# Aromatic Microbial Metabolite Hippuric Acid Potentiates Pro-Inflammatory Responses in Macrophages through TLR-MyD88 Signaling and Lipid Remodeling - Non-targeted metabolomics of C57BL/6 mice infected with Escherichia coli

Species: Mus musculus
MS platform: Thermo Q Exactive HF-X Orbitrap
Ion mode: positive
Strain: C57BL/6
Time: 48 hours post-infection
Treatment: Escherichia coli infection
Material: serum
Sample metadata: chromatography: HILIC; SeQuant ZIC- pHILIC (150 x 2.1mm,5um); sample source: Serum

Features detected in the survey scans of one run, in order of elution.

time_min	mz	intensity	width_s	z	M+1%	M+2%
8.97	217.130	1.9e6	8	-	-	-
8.97	616.177	1.1e6	11	-	-	-
8.97	288.075	8.4e5	10	-	-	-
8.99	158.118	3.0e6	16	-	-	-
9.01	135.102	5.7e6	69	-	-	-
9.01	712.831	4.9e6	9	2	65	-
9.01	212.099	1.1e6	7	-	-	-
9.03	314.147	7.8e5	96	-	-	-
9.03	327.008	5.1e5	7	-	-	-
9.04	147.072	5.7e6	3	-	-	-
9.04	147.061	4.0e6	4	-	-	-
9.04	147.071	3.9e6	9	-	-	-
9.04	348.090	1.8e6	10	-	-	-
9.04	308.098	1.1e6	9	-	-	-
9.04	130.041	1.1e6	16	-	-	-
9.04	190.127	4.9e5	6	-	-	-
9.06	147.091	6.0e6	7	-	-	-
9.06	326.109	3.5e6	10	-	-	-
9.06	147.087	3.3e6	11	-	-	-
9.06	130.062	2.6e6	6	-	-	-
9.06	290.087	2.1e6	10	-	-	-
9.06	130.045	1.5e6	9	-	-	-
9.06	472.178	1.1e6	6	-	-	-
9.06	163.133	9.4e5	12	-	-	-
9.06	56.050	8.8e5	11	-	-	-
9.06	79.021	5.8e5	8	-	-	-
9.06	222.113	3.8e5	9	-	-	-
9.08	147.062	6.7e6	4	-	-	-
9.08	269.115	1.5e6	11	-	-	-
9.08	86.049	6.8e5	12	-	-	-
9.10	146.559	2.5e6	6	-	-	-
9.10	56.050	1.4e6	10	-	-	-
9.10	213.095	6.8e5	15	-	-	-
9.10	95.013	5.2e5	16	-	-	-
9.12	147.597	2.7e6	8	-	-	-
9.12	349.066	1.6e6	8	-	-	-
9.12	185.033	1.1e6	13	-	-	-
9.12	130.483	8.0e5	7	-	-	-
9.12	191.041	6.6e5	17	-	-	-
9.12	129.620	5.7e5	13	-	-	-
